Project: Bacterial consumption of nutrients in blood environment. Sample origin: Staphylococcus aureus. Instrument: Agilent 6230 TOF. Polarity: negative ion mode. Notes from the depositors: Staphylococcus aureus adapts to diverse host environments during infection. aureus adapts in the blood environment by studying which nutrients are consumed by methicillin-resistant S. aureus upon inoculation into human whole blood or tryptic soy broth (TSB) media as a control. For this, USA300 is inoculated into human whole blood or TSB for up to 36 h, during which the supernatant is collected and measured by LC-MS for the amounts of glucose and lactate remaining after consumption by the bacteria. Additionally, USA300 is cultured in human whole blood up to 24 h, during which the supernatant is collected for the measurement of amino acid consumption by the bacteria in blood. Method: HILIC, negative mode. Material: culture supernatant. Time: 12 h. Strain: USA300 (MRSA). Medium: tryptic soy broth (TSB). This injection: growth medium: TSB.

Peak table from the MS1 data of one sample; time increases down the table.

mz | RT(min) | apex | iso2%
155.866 | 14.23 | 8.6e3 | -
1037.997 | 14.26 | 6.8e3 | -
301.834 | 14.26 | 5.5e3 | -
357.022 | 14.28 | 7.2e3 | -
314.922 | 14.30 | 6.4e3 | -
298.909 | 14.33 | 7.0e3 | -
169.833 | 14.50 | 1.5e4 | -
90.135 | 14.50 | 1.1e4 | -
364.896 | 14.50 | 5.6e3 | -
154.899 | 14.53 | 6.8e3 | -
272.964 | 14.53 | 5.4e3 | -
357.029 | 14.55 | 6.9e3 | -
168.835 | 14.58 | 3.4e4 | -
298.909 | 14.63 | 6.5e3 | -
1037.999 | 14.65 | 7.0e3 | -
167.835 | 14.70 | 1.1e4 | -
213.879 | 14.70 | 7.9e3 | -
176.826 | 14.75 | 6.1e3 | -
154.896 | 14.78 | 7.0e3 | -
174.975 | 14.78 | 6.3e3 | -
174.828 | 14.88 | 2.0e4 | -
357.028 | 14.88 | 7.1e3 | -
171.831 | 14.93 | 1.0e4 | -
314.923 | 14.98 | 6.8e3 | -
175.980 | 15.00 | 1.7e4 | -
174.977 | 15.00 | 7.2e3 | -
1038.004 | 15.00 | 6.9e3 | -
154.894 | 15.01 | 6.6e3 | -
90.136 | 15.03 | 1.1e4 | -
424.904 | 15.05 | 6.3e3 | -
172.830 | 15.08 | 4.2e4 | -
168.952 | 15.08 | 5.3e3 | -
135.970 | 15.13 | 3.2e4 | -
357.020 | 15.15 | 6.7e3 | -
1021.630 | 15.20 | 7.7e3 | -
157.864 | 15.21 | 5.7e3 | -
346.890 | 15.30 | 5.9e3 | -
239.828 | 15.36 | 1.2e4 | -
269.130 | 15.36 | 6.2e3 | -
357.017 | 15.38 | 6.7e3 | -
166.832 | 15.40 | 1.7e4 | -
154.892 | 15.40 | 6.6e3 | -
256.821 | 15.41 | 1.2e4 | -
364.900 | 15.41 | 6.1e3 | -
238.858 | 15.43 | 2.3e4 | -
298.907 | 15.43 | 6.6e3 | -
197.807 | 15.45 | 4.4e4 | -
195.810 | 15.45 | 3.9e4 | -
199.804 | 15.45 | 2.4e4 | -
259.815 | 15.46 | 4.2e4 | -
187.860 | 15.46 | 3.2e4 | -
158.845 | 15.46 | 3.0e4 | -
315.832 | 15.46 | 2.3e4 | 66
189.857 | 15.46 | 2.1e4 | -
240.855 | 15.46 | 1.4e4 | -
253.828 | 15.46 | 9.6e3 | -
299.837 | 15.46 | 7.6e3 | -
90.132 | 15.51 | 1.1e4 | -
173.830 | 15.51 | 6.1e3 | -
209.972 | 15.58 | 2.3e4 | -
357.133 | 15.60 | 6.6e3 | -
472.930 | 15.61 | 5.3e3 | -
286.027 | 15.63 | 6.8e3 | -
174.958 | 15.63 | 5.2e3 | -
129.975 | 15.65 | 1.7e4 | -
153.973 | 15.65 | 9.5e3 | -
103.974 | 15.65 | 8.3e3 | -
137.008 | 15.65 | 6.8e3 | -
374.068 | 15.65 | 5.3e3 | -
164.941 | 15.66 | 1.5e4 | -
90.136 | 15.66 | 1.2e4 | -
286.025 | 15.66 | 7.5e3 | -
308.934 | 15.66 | 7.4e3 | -
220.929 | 15.71 | 5.2e3 | -
235.032 | 15.73 | 6.6e3 | -
154.895 | 15.75 | 8.6e3 | -
296.904 | 15.76 | 1.0e4 | -
168.949 | 15.76 | 6.1e3 | -
237.955 | 15.78 | 5.7e3 | -
289.947 | 15.78 | 5.4e3 | -
348.923 | 15.90 | 5.7e3 | -
342.932 | 15.91 | 6.8e3 | -
270.802 | 15.91 | 6.4e3 | -
1038.009 | 15.95 | 5.2e3 | -
236.959 | 15.96 | 1.2e4 | -
192.941 | 15.96 | 8.7e3 | -
358.927 | 15.98 | 1.6e4 | -
222.886 | 15.98 | 5.5e3 | -
112.937 | 16.00 | 1.4e4 | -
164.939 | 16.01 | 1.2e4 | -
314.924 | 16.01 | 7.6e3 | -
266.803 | 16.01 | 5.4e3 | -
1022.787 | 16.05 | 5.5e3 | -
237.953 | 16.06 | 7.0e3 | -
324.936 | 16.08 | 5.4e3 | -
357.022 | 16.10 | 7.4e3 | -
346.892 | 16.11 | 6.3e3 | -
212.843 | 16.13 | 5.6e3 | -
1021.643 | 16.15 | 7.5e3 | -
212.927 | 16.15 | 5.3e3 | -
209.933 | 16.16 | 1.3e4 | -
265.857 | 16.21 | 5.6e3 | -
299.837 | 16.21 | 5.3e3 | -
357.018 | 16.25 | 6.3e3 | -
164.936 | 16.28 | 1.0e4 | -
230.951 | 16.31 | 5.2e3 | -
266.804 | 16.33 | 6.6e3 | -
298.906 | 16.33 | 5.9e3 | -
90.143 | 16.35 | 1.1e4 | -
154.896 | 16.35 | 6.5e3 | -
280.834 | 16.35 | 5.3e3 | -
162.908 | 16.40 | 2.8e4 | -
124.992 | 16.40 | 5.7e3 | -
212.845 | 16.41 | 5.2e3 | -
154.893 | 16.43 | 7.5e3 | -
270.801 | 16.45 | 6.1e3 | -
240.955 | 16.48 | 8.8e3 | -
111.873 | 16.58 | 8.4e3 | -
296.903 | 16.59 | 9.2e3 | -
90.136 | 16.61 | 1.1e4 | -
357.015 | 16.61 | 6.7e3 | -
1021.632 | 16.66 | 8.0e3 | -
280.936 | 16.69 | 5.5e3 | -
222.879 | 16.73 | 6.0e3 | -
1022.785 | 16.73 | 5.7e3 | -
298.902 | 16.73 | 5.7e3 | -
154.888 | 16.74 | 8.9e3 | -
240.954 | 16.76 | 6.6e3 | -
237.954 | 16.78 | 7.5e3 | -
211.931 | 16.84 | 5.3e3 | -
212.841 | 16.86 | 5.5e3 | -
154.890 | 16.88 | 8.0e3 | -
333.079 | 16.89 | 5.3e3 | -
111.867 | 16.91 | 8.3e3 | -
240.956 | 16.93 | 7.6e3 | -
111.868 | 17.01 | 8.7e3 | -
266.804 | 17.03 | 5.4e3 | -
154.892 | 17.06 | 7.5e3 | -
357.011 | 17.06 | 5.9e3 | -
222.880 | 17.06 | 5.8e3 | -
298.897 | 17.06 | 5.4e3 | -
1035.823 | 17.11 | 5.8e3 | -
348.925 | 17.18 | 6.5e3 | -
253.828 | 17.19 | 5.3e3 | -
1021.618 | 17.26 | 8.1e3 | -
90.141 | 17.29 | 1.1e4 | -
240.957 | 17.29 | 7.3e3 | -
366.919 | 17.33 | 6.0e3 | -
212.843 | 17.33 | 5.6e3 | -
298.899 | 17.36 | 5.3e3 | -
1037.997 | 17.38 | 8.3e3 | -
1021.640 | 17.41 | 7.5e3 | -
154.887 | 17.46 | 8.6e3 | -
185.861 | 17.49 | 6.0e3 | -
204.970 | 17.49 | 5.6e3 | -
296.906 | 17.58 | 7.7e3 | -
111.868 | 17.59 | 8.5e3 | -
165.836 | 17.59 | 6.0e3 | -
242.851 | 17.61 | 5.5e3 | -
211.930 | 17.63 | 5.7e3 | -
298.896 | 17.63 | 5.3e3 | -
253.829 | 17.68 | 5.3e3 | -
296.904 | 17.69 | 9.1e3 | -
239.828 | 17.74 | 1.1e4 | -
357.011 | 17.76 | 7.0e3 | -
194.936 | 17.78 | 5.6e3 | -
222.875 | 17.83 | 6.0e3 | -
366.916 | 17.83 | 5.7e3 | -
1021.626 | 17.84 | 7.0e3 | -
212.841 | 17.86 | 5.8e3 | -
1022.793 | 17.86 | 5.3e3 | -
111.874 | 17.89 | 8.6e3 | -
185.861 | 17.99 | 5.6e3 | -
141.867 | 18.01 | 5.7e3 | -
170.865 | 18.06 | 1.5e4 | -
1021.603 | 18.09 | 8.1e3 | -
174.975 | 18.19 | 5.2e3 | -
172.861 | 18.23 | 1.1e4 | -
265.865 | 18.26 | 5.2e3 | -
222.876 | 18.28 | 5.5e3 | -
1021.613 | 18.29 | 8.4e3 | -
91.577 | 18.29 | 5.4e3 | -
185.861 | 18.33 | 5.4e3 | -
236.958 | 18.38 | 1.1e4 | -
235.031 | 18.39 | 5.4e3 | -
235.033 | 18.41 | 5.3e3 | -
239.829 | 18.44 | 1.2e4 | -
212.844 | 18.49 | 5.9e3 | -
1022.791 | 18.49 | 5.6e3 | -
240.951 | 18.58 | 5.4e3 | -
111.873 | 18.59 | 8.2e3 | -
240.955 | 18.59 | 5.2e3 | -
90.140 | 18.68 | 1.1e4 | -
1022.790 | 18.81 | 5.6e3 | -
222.874 | 18.84 | 5.5e3 | -
296.902 | 18.86 | 7.8e3 | -
280.831 | 18.88 | 6.0e3 | -
212.842 | 18.88 | 5.8e3 | -
270.801 | 18.96 | 6.4e3 | -
240.957 | 19.01 | 5.3e3 | -
